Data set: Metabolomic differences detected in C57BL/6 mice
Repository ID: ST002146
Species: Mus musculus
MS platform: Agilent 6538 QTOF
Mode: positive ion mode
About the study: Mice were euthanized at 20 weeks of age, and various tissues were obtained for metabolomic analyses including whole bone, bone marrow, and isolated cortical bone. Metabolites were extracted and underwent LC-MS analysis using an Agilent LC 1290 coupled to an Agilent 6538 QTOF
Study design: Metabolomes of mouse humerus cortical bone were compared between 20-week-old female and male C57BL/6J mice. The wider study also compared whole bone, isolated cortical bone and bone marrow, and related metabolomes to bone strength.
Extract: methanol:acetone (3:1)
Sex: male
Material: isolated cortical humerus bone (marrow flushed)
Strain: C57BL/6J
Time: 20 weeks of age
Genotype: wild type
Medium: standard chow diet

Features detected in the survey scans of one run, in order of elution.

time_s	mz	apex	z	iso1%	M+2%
955	120.078	1.1e3	-	-	-
958	162.916	1.4e3	-	-	-
958	121.086	1.0e3	-	-	-
959	158.972	1.7e3	-	-	-
959	164.925	1.4e3	-	-	-
959	143.991	1.3e3	-	-	-
959	282.902	1.2e3	-	-	-
959	109.099	1.2e3	-	-	-
959	166.128	1.1e3	-	-	-
961	285.271	2.2e3	-	-	-
961	137.962	2.1e3	-	-	-
961	214.136	1.4e3	-	-	-
962	347.125	1.1e3	-	-	-
965	114.951	2.2e3	-	-	-
965	305.148	2.1e3	-	-	-
965	116.069	1.3e3	-	-	-
966	137.102	1.9e3	-	-	-
967	226.948	2.5e3	-	-	-
967	258.247	1.2e3	-	-	-
969	143.995	2.1e3	-	-	-
969	301.134	1.9e3	-	-	-
969	420.839	1.3e3	-	-	-
969	148.110	1.2e3	-	-	-
969	300.910	1.2e3	-	-	-
970	116.928	1.5e3	-	-	-
971	102.937	1.4e3	-	-	-
971	164.992	1.2e3	-	-	-
973	218.915	1.5e3	-	-	-
973	212.140	1.3e3	-	-	-
974	204.884	1.3e3	-	-	-
975	138.101	5.4e3	-	-	-
975	158.972	1.8e3	-	-	-
978	102.053	1.5e3	-	-	-
978	109.099	1.5e3	-	-	-
978	128.948	1.4e3	-	-	-
978	105.068	1.2e3	-	-	-
981	226.948	2.4e3	-	-	-
981	147.087	2.3e3	-	-	-
981	161.981	1.8e3	-	-	-
982	217.103	3.8e3	-	-	-
982	114.955	2.0e3	-	-	-
982	215.083	1.5e3	-	-	-
982	267.113	1.4e3	-	-	-
982	293.202	1.1e3	-	-	-
982	149.901	1.0e3	-	-	-
984	120.964	2.6e3	-	-	-
985	288.918	1.3e3	-	-	-
985	120.078	1.2e3	-	-	-
985	269.129	1.1e3	-	-	-
986	425.210	1.2e3	-	-	-
988	110.941	2.1e3	-	-	-
988	133.008	1.0e3	-	-	-
992	305.154	1.4e3	-	-	-
992	146.077	1.3e3	-	-	-
993	200.945	1.1e3	-	-	-
995	168.933	3.0e3	-	-	-
996	110.056	1.3e3	-	-	-
996	162.912	1.0e3	-	-	-
997	231.905	2.4e3	-	-	-
997	143.995	1.4e3	-	-	-
999	276.881	1.2e3	-	-	-
1000	137.102	2.4e3	-	-	-
1000	102.127	1.4e3	-	-	-
1001	277.210	1.1e3	-	-	-
1003	288.918	1.4e3	-	-	-
1003	342.231	1.3e3	-	-	-
1004	193.159	1.1e3	-	-	-
1005	138.097	4.9e3	-	-	-
1005	162.916	1.3e3	-	-	-
1007	217.097	3.5e3	-	-	-
1007	420.839	1.5e3	-	-	-
1007	143.991	1.5e3	-	-	-
1008	258.247	1.2e3	-	-	-
1010	198.909	1.8e3	-	-	-
1010	133.004	1.7e3	-	-	-
1011	285.276	2.9e3	-	-	-
1011	245.095	1.3e3	-	-	-
1012	116.973	2.2e3	-	-	-
1012	164.992	1.5e3	-	-	-
1012	267.113	1.4e3	-	-	-
1014	220.932	1.9e3	-	-	-
1015	353.263	2.4e3	-	-	-
1015	142.970	2.4e3	-	-	-
1016	147.028	3.0e3	-	-	-
1016	136.057	2.8e3	-	-	-
1016	114.951	2.3e3	-	-	-
1018	297.158	1.2e3	-	-	-
1018	212.140	1.1e3	-	-	-
1019	130.998	2.2e3	-	-	-
1020	102.053	1.6e3	-	-	-
1020	300.910	1.2e3	-	-	-
1022	244.915	3.8e3	-	-	-
1022	220.932	1.5e3	-	-	-
1025	239.234	1.5e3	-	-	-
1025	111.940	1.3e3	-	-	-
1025	162.123	1.2e3	-	-	-
1025	148.110	1.0e3	-	-	-
1026	217.103	3.3e3	-	-	-
1026	425.210	1.5e3	-	-	-
1026	276.886	1.2e3	-	-	-
1027	126.961	1.6e3	-	-	-
1027	231.249	1.4e3	-	-	-
1029	210.901	1.1e3	-	-	-
1029	175.915	1.1e3	-	-	-
1031	420.832	1.9e3	-	-	-
1034	205.905	1.8e3	-	-	-
1035	114.088	1.5e3	-	-	-
1035	149.042	1.2e3	-	-	-
1035	320.893	1.1e3	-	-	-
1037	158.972	1.8e3	-	-	-
1038	130.922	2.0e3	-	-	-
1038	137.106	1.8e3	-	-	-
1038	111.943	1.7e3	-	-	-
1040	142.094	1.1e3	-	-	-
1041	99.998	2.1e3	-	-	-
1041	218.915	1.1e3	-	-	-
1042	285.276	1.8e3	-	-	-
1042	134.940	1.4e3	-	-	-
1042	420.839	1.2e3	-	-	-
1042	319.219	1.2e3	-	-	-
1044	285.271	2.2e3	-	-	-
1044	294.896	2.1e3	-	-	-
1044	102.053	1.5e3	-	-	-
1044	267.113	1.1e3	-	-	-
1045	107.947	4.3e3	-	-	-
1045	220.927	1.6e3	-	-	-
1046	215.083	1.4e3	-	-	-
1048	168.933	3.2e3	-	-	-
1048	158.972	2.3e3	-	-	-
1048	248.893	1.4e3	-	-	-
1048	149.901	1.2e3	-	-	-
1049	258.247	1.1e3	-	-	-
1052	217.097	3.6e3	-	-	-
1052	149.042	2.0e3	-	-	-
1052	305.154	1.3e3	-	-	-
1053	148.906	1.3e3	-	-	-
1055	102.053	1.6e3	-	-	-
1057	160.176	1.6e3	-	-	-
1057	105.011	1.3e3	-	-	-
1059	218.915	1.3e3	-	-	-
1059	114.088	1.0e3	-	-	-
1061	136.996	5.6e3	-	-	-
1061	147.028	3.7e3	-	-	-
1061	285.271	2.7e3	-	-	-
1061	220.932	2.4e3	-	-	-
1061	250.174	1.3e3	-	-	-
1063	301.134	1.7e3	-	-	-
1064	143.991	1.6e3	-	-	-
1064	149.042	1.6e3	-	-	-
1065	142.970	3.0e3	-	-	-
1067	175.915	1.3e3	-	-	-
1067	269.129	1.2e3	-	-	-
1068	107.006	3.1e3	-	-	-
1068	224.909	1.2e3	-	-	-
1068	104.897	1.2e3	-	-	-
1068	105.008	1.1e3	-	-	-
1071	198.909	1.6e3	-	-	-
1071	110.056	1.4e3	-	-	-
1071	184.883	1.3e3	-	-	-
1071	239.234	1.2e3	-	-	-
1074	100.953	6.3e3	-	-	-
1074	214.910	3.2e3	-	-	-
1074	252.904	1.2e3	-	-	-
1074	134.093	1.1e3	-	-	-
1076	133.004	1.4e3	-	-	-
1078	243.936	1.6e3	-	-	-
1080	137.102	1.9e3	-	-	-
1080	319.219	1.4e3	-	-	-
1080	121.968	1.3e3	-	-	-
1082	266.954	1.5e3	-	-	-
1083	124.959	3.8e3	-	-	-
1083	142.974	2.9e3	-	-	-
1083	252.898	1.1e3	-	-	-
1083	349.176	1.1e3	-	-	-
1086	290.938	1.2e3	-	-	-
1087	276.886	1.4e3	-	-	-
1087	172.856	1.4e3	-	-	-
1089	102.053	1.6e3	-	-	-
1089	245.095	1.5e3	-	-	-
1089	144.990	1.0e3	-	-	-
1090	138.097	3.0e3	-	-	-
1090	231.900	1.5e3	-	-	-
1090	305.154	1.4e3	-	-	-
1090	149.905	1.2e3	-	-	-
1091	114.951	3.8e3	-	-	-
1093	220.932	1.4e3	-	-	-
1094	231.905	1.8e3	-	-	-
1095	217.103	3.7e3	-	-	-
1095	226.901	1.5e3	-	-	-
1095	120.078	1.4e3	-	-	-
1095	128.069	1.2e3	-	-	-
1097	138.101	3.0e3	-	-	-
1098	182.982	1.1e3	-	-	-
1099	204.889	1.5e3	-	-	-
1101	158.972	2.5e3	-	-	-
1101	301.140	1.4e3	-	-	-
1102	353.263	2.2e3	-	-	-
1102	134.891	1.9e3	-	-	-
1102	143.995	1.7e3	-	-	-
1102	233.109	1.2e3	-	-	-
